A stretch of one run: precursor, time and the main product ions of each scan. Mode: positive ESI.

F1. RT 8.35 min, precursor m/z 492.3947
114.0659 -- 46
118.8410 -- 24
164.1223 -- 45
196.1669 -- 28
198.1479 -- 23
219.8056 -- 25
225.9545 -- 27
312.8338 -- 27
327.1158 -- 27
374.7982 -- 28
384.6530 -- 31
405.6556 -- 25
421.7674 -- 27
433.2714 -- 100
457.4465 -- 24

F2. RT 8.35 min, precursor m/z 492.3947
114.0567 -- 16
192.0551 -- 10
264.1593 -- 19
305.2028 -- 9
352.4350 -- 10
359.2298 -- 9
420.1843 -- 9
421.7847 -- 9
431.4249 -- 12
433.4212 -- 64
434.3499 -- 100
439.6694 -- 11
447.4965 -- 60
463.5196 -- 13
473.2734 -- 35
474.4294 -- 33
475.4540 -- 32
476.8405 -- 9

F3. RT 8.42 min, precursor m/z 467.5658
120.0690 -- 17
121.0936 -- 25
167.0928 -- 100

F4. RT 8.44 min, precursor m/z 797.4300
369.1825 -- 31
543.1872 -- 5
553.1678 -- 6
599.2543 -- 40
609.2383 -- 17
637.3057 -- 100
639.2900 -- 5
655.3165 -- 51
665.2916 -- 5
677.3032 -- 5
695.3499 -- 6
721.3535 -- 8
739.3695 -- 4
748.0706 -- 4
797.4233 -- 44

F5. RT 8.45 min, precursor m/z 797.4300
353.1617 -- 5
369.1141 -- 9
609.1661 -- 6
637.2817 -- 77
655.2627 -- 77
665.2086 -- 6
677.3884 -- 4
695.4036 -- 10
713.2838 -- 17
721.3088 -- 66
739.3069 -- 100

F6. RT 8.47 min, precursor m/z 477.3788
91.0553 -- 61
108.0803 -- 100
209.1300 -- 66
211.9328 -- 50
226.1495 -- 53
243.9332 -- 50
284.2568 -- 74
446.8077 -- 47

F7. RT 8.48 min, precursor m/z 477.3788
405.3167 -- 7
419.2696 -- 100
459.5225 -- 7

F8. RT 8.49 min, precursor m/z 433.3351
133.1082 -- 15
162.1105 -- 18
163.1167 -- 64
191.1117 -- 8
204.0988 -- 6
205.1051 -- 100
206.1112 -- 92
223.1380 -- 59
372.3094 -- 5
373.3148 -- 21

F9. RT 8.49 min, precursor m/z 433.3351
133.0811 -- 8
205.1246 -- 14
206.1019 -- 12
223.1483 -- 100
372.3483 -- 5
373.3258 -- 16
400.3291 -- 18
401.3077 -- 64
414.3674 -- 11
415.4434 -- 29

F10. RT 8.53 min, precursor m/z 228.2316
88.1194 -- 40
99.0813 -- 7
137.1554 -- 6
158.0610 -- 4
172.1606 -- 5
175.2234 -- 22
193.1108 -- 46
210.1452 -- 11
211.1818 -- 94
228.2276 -- 100

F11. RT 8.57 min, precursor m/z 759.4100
241.0627 -- 6
245.0937 -- 10
283.2632 -- 17
284.2668 -- 8
371.1980 -- 6
401.2084 -- 100
701.3577 -- 37

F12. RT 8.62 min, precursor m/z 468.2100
256.0154 -- 23
257.0185 -- 16
258.0120 -- 100
468.2108 -- 48

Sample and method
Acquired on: LTQ Velos ETD
Run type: pooled QC
Method: lipidomics LC-MS/MS positive mode
Title: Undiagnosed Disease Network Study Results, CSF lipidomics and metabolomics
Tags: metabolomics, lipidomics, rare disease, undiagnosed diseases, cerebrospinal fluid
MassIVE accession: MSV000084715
